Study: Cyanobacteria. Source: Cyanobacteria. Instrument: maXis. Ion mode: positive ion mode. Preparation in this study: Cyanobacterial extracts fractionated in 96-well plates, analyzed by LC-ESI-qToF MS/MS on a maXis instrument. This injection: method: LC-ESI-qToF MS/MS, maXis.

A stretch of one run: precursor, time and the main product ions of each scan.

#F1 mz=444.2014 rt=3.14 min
126.0376; 46
140.0560; 50
152.0507; 55
161.0974; 51
169.0487; 53
170.0417; 66
171.0479; 60
174.0899; 61
194.0619; 75
195.0662; 52
208.0805; 55
246.0891; 51
374.2087; 51
375.2193; 53
406.1918; 100
408.2317; 48
413.2230; 47
423.2052; 49
424.2104; 72
426.2027; 86
441.2140; 82
442.2020; 58

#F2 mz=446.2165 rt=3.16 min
131.0894; 15
142.0754; 19
174.0889; 18
187.0339; 15
202.0803; 14
215.0831; 15
219.1066; 16
237.9663; 15
266.2003; 17
270.1447; 35
271.1499; 17
349.1692; 15
372.2342; 66
372.6785; 17
386.1746; 18
390.2416; 30
406.2469; 14
408.2177; 17
429.1784; 22
432.2482; 26
437.2272; 15
444.2196; 100

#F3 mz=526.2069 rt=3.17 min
105.0707; 18
107.0936; 19
151.0725; 20
157.1133; 21
189.1267; 20
192.0858; 19
195.1231; 19
208.0787; 19
238.0868; 20
243.1761; 21
274.1909; 19
275.2298; 19
316.0865; 19
374.2690; 26
375.2659; 25
411.1588; 19
414.2587; 100
415.2668; 24
460.2211; 44
492.1554; 23
524.2048; 25
524.2474; 23

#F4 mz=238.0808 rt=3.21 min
97.0101; 15
111.0231; 11
113.0916; 7
117.0275; 7
136.0242; 7
138.0346; 10
149.0420; 7
150.0380; 8
152.0530; 10
160.1040; 7
162.0357; 6
163.0442; 17
164.0539; 11
166.1039; 8
178.0685; 74
181.1204; 19
189.0285; 8
192.0827; 20
193.0850; 8
220.0779; 100
221.0840; 16
232.1000; 7

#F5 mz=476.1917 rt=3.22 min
87.1058; 21
99.0293; 17
100.0770; 18
152.0503; 21
168.0462; 25
173.1346; 16
182.0605; 20
261.1061; 17
291.1584; 25
346.1060; 100
347.1081; 42
348.0879; 19
407.1780; 19
412.2475; 34
431.1926; 36
439.7509; 20
444.1832; 17
455.2639; 16
456.1776; 17
458.2022; 22
474.2023; 33
474.2710; 28

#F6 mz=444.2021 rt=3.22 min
92.0625; 37
108.0202; 37
121.0701; 45
137.0473; 60
154.0638; 38
166.0654; 100
174.0968; 48
179.0694; 46
193.0717; 37
206.0658; 47
207.1335; 44
208.0759; 63
237.1383; 39
260.1089; 37
270.1237; 44
273.1575; 50
287.1261; 39
326.1240; 38
423.2024; 79
441.1987; 45
442.1951; 61
442.2126; 46

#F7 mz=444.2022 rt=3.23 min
95.0884; 85
120.0475; 59
124.0309; 62
140.0547; 63
171.1113; 90
208.0816; 60
213.1585; 63
256.1416; 64
262.0855; 89
273.1310; 60
317.1240; 79
382.2310; 64
386.2170; 76
389.2072; 84
394.2357; 95
424.2176; 100
425.2423; 70
428.2390; 76
434.7119; 71
441.2071; 63
442.1637; 66
442.2058; 76

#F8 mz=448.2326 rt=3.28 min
152.0506; 21
182.0840; 13
206.0598; 17
237.0964; 14
254.0810; 14
256.1350; 14
318.1291; 18
366.1709; 16
366.2068; 13
372.2368; 22
373.2335; 15
390.2495; 71
391.2513; 18
392.2419; 15
416.1846; 20
432.1767; 16
434.1971; 35
445.1824; 24
445.2188; 30
445.3089; 14
446.1946; 41
446.2297; 100

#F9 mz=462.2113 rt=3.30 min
108.9798; 8
166.0310; 10
223.0971; 10
241.1106; 9
267.1034; 9
287.1616; 9
303.1839; 10
311.1739; 9
324.1897; 8
333.1592; 10
342.2117; 9
352.1370; 13
352.2202; 11
385.1700; 9
398.2143; 13
412.1962; 11
415.1172; 9
431.1964; 13
442.1663; 10
442.1967; 12
448.2004; 11
460.2139; 100

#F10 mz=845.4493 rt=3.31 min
175.0985; 38
181.0383; 39
182.0840; 40
185.0984; 40
201.1281; 39
218.0612; 41
277.1080; 40
350.1086; 39
372.2021; 44
388.2303; 100
390.2094; 52
391.2156; 54
404.2388; 68
406.2201; 53
430.2115; 53
437.1962; 39
444.2152; 77
446.2342; 56
454.2086; 50
490.2483; 46
746.4382; 39
843.4702; 58

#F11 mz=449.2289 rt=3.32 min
97.0106; 16
166.0312; 21
167.0707; 13
180.0520; 18
194.0634; 15
208.0776; 28
236.0769; 20
261.1690; 13
263.1259; 15
356.1684; 14
372.1329; 13
384.1587; 14
385.1505; 15
390.2446; 20
400.1545; 20
416.1863; 13
432.1839; 37
434.2002; 41
435.1920; 19
446.2312; 100
447.1918; 20
447.2329; 61

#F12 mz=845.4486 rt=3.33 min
147.1167; 35
257.1327; 37
284.1614; 43
298.2252; 36
356.2600; 44
372.2219; 100
384.1707; 45
389.2360; 78
390.2509; 57
391.2065; 43
391.2607; 51
409.2252; 41
414.2128; 41
434.2427; 45
444.2202; 79
446.1958; 38
454.1632; 43
454.2067; 71
781.4208; 40
827.4406; 56
828.4772; 41
843.4627; 66

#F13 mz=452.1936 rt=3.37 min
152.0503; 36
168.0487; 39
180.0475; 27
184.0410; 35
194.0628; 35
208.0793; 53
234.0624; 23
236.0748; 40
246.0934; 17
300.1357; 18
350.1567; 17
352.1734; 19
370.1790; 30
386.1743; 35
390.2456; 28
402.2061; 64
404.1899; 20
418.2086; 23
434.2012; 47
436.2144; 100
437.2159; 21
449.2470; 18

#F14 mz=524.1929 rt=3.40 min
105.0706; 22
109.0712; 24
115.0212; 23
151.0602; 30
239.1556; 27
253.1027; 22
290.2316; 24
303.1632; 23
325.1902; 26
341.2313; 23
360.1960; 23
372.2528; 100
374.2652; 28
387.2427; 23
390.2629; 36
392.1608; 22
412.2452; 91
413.2487; 39
444.2128; 36
486.2707; 24
491.6786; 23
522.2182; 37

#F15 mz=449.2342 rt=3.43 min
135.1143; 37
168.0497; 33
178.0648; 29
182.0598; 37
184.0447; 32
194.0660; 37
206.0591; 32
208.0764; 89
236.0715; 44
238.0889; 31
272.1253; 48
324.1189; 42
368.1606; 30
386.1977; 32
390.2452; 100
401.1956; 34
416.1859; 32
420.2260; 33
434.1979; 100
446.1940; 49
446.2320; 99
447.2331; 89

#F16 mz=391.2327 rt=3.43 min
109.0608; 13
143.0852; 16
152.0521; 11
165.0576; 8
170.1104; 10
179.0624; 7
187.0644; 7
207.0961; 7
219.0997; 8
277.1510; 7
340.2056; 7
341.2086; 8
354.1881; 12
372.1949; 10
372.2355; 100
373.1970; 8
373.2378; 30
374.2255; 7
375.2190; 10
376.2246; 8
388.2271; 19
389.2298; 8

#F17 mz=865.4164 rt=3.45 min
430.2002; 7
431.2041; 2
444.2173; 100
445.2197; 29
446.2236; 11
447.2330; 4
448.2392; 4
458.1967; 3
460.2086; 2
863.4708; 3

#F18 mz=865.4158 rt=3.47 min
444.2181; 100
445.2204; 31
446.2233; 12
447.2265; 3
460.2033; 2

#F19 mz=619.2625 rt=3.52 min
202.1176; 39
218.0963; 24
241.1753; 24
242.0630; 27
244.1293; 23
273.0254; 26
402.2295; 25
412.2646; 23
414.2592; 64
415.2574; 34
448.2469; 73
450.2231; 28
456.2217; 26
462.0247; 24
492.2178; 29
503.2118; 25
510.8119; 24
520.2206; 100
523.2319; 23
537.2359; 31
538.2294; 32
617.2634; 34

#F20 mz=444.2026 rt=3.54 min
153.0658; 42
154.0585; 40
199.0617; 39
228.0759; 39
234.0820; 51
247.1262; 45
267.1453; 40
274.1376; 43
316.1065; 53
322.0573; 39
357.1730; 43
358.3096; 39
360.6601; 41
388.2320; 66
423.2231; 83
426.2140; 49
428.1848; 54
435.2208; 40
441.2255; 43
442.1880; 79
442.2026; 100
442.2605; 40

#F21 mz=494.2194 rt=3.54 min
147.9940; 41
166.0368; 50
183.1163; 41
190.0911; 45
211.1147; 44
226.9534; 43
244.1882; 41
270.1426; 46
282.1182; 49
312.1992; 45
335.0779; 40
345.1069; 50
347.1579; 42
382.2318; 41
404.2271; 41
412.2400; 47
428.2247; 74
440.2048; 41
455.2103; 50
474.2299; 46
491.6777; 45
492.2240; 100

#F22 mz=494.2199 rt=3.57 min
137.0421; 37
155.0863; 35
168.0478; 37
175.1111; 40
176.9963; 34
248.0088; 35
269.1783; 38
285.1277; 37
285.1635; 40
300.9316; 38
302.0891; 63
357.6616; 34
359.0893; 40
368.1580; 34
371.2725; 48
372.1895; 37
373.2195; 34
394.2430; 43
451.1346; 45
463.2178; 35
492.1737; 100
492.2126; 92

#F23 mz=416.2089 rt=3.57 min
119.0875; 54
166.0703; 51
183.1053; 58
208.0781; 100
218.1152; 55
222.0560; 49
232.0713; 67
245.1902; 49
264.0576; 52
275.1442; 68
292.0064; 52
350.1603; 51
356.1991; 50
367.1850; 55
370.1820; 66
380.2096; 51
384.1998; 79
386.2233; 50
388.1841; 75
402.2138; 95
406.2495; 50
414.2057; 86

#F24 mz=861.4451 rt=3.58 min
191.1376; 14
211.1029; 12
224.1499; 13
241.1624; 12
258.1190; 12
372.1626; 13
372.1992; 13
388.2301; 17
389.1901; 14
414.2175; 18
428.1840; 18
438.2279; 22
442.1954; 18
442.2265; 15
444.2149; 100
445.2261; 30
458.1907; 14
619.2552; 13
809.4325; 14
843.4609; 15
858.4664; 13
859.4562; 19

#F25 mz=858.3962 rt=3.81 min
128.0623; 8
166.1337; 7
169.0498; 7
275.2216; 7
303.1823; 10
373.1759; 7
404.1896; 8
404.2328; 7
420.2180; 7
422.2527; 7
429.2295; 7
435.0497; 8
437.1923; 100
438.1984; 45
439.2143; 9
442.2045; 16
444.1818; 12
444.2135; 37
444.2623; 8
445.2157; 13
453.1650; 10
458.1950; 13

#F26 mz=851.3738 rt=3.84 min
231.0844; 6
291.0854; 6
375.2165; 7
390.2661; 6
408.3574; 6
414.2058; 12
428.1918; 22
430.2394; 10
431.2457; 7
435.2328; 9
436.2297; 7
437.1927; 100
438.1962; 28
439.1989; 10
442.1898; 7
444.2190; 15
445.2195; 7
446.2138; 7
705.3346; 6
782.4698; 6
831.4664; 8
847.4438; 8

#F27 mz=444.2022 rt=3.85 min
123.0261; 15
136.0236; 13
140.0525; 56
150.0683; 13
152.0509; 23
157.1060; 18
175.0767; 15
201.1273; 14
209.0837; 14
220.1133; 13
245.1619; 13
344.2601; 22
346.0013; 13
376.1808; 14
383.0353; 13
410.1877; 19
412.1946; 24
424.2014; 25
425.2103; 17
426.2060; 18
435.1872; 13
442.2146; 100

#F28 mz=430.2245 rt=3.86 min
105.0702; 17
119.0874; 15
124.9894; 14
145.0982; 14
158.9647; 16
159.1152; 15
167.1048; 14
173.0735; 14
177.0305; 18
222.0572; 19
234.9482; 17
275.1494; 16
276.1306; 16
338.2170; 14
354.2148; 15
367.9286; 15
383.1755; 17
398.1758; 14
427.7290; 16
428.1859; 33
428.2239; 100
428.2742; 15

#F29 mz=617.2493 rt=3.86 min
180.8958; 63
226.1621; 54
231.1449; 60
244.1317; 56
256.1309; 66
262.1466; 50
284.1706; 48
331.2272; 49
365.7029; 50
384.2630; 55
408.2288; 50
412.2460; 98
413.2482; 100
423.2198; 57
456.1820; 53
485.2776; 54
517.2120; 57
535.2242; 77
536.2120; 64
576.1706; 55
600.3465; 49
601.2858; 52

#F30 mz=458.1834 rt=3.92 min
111.0267; 29
129.0710; 31
144.0956; 30
152.0488; 52
156.0950; 28
165.9646; 26
167.1099; 25
168.0481; 100
169.0499; 40
186.1469; 27
190.0659; 26
192.9131; 26
194.0678; 26
209.0894; 30
222.0898; 30
236.1117; 32
238.0818; 26
308.1087; 26
348.1180; 26
406.1628; 34
417.6991; 29
456.2165; 35
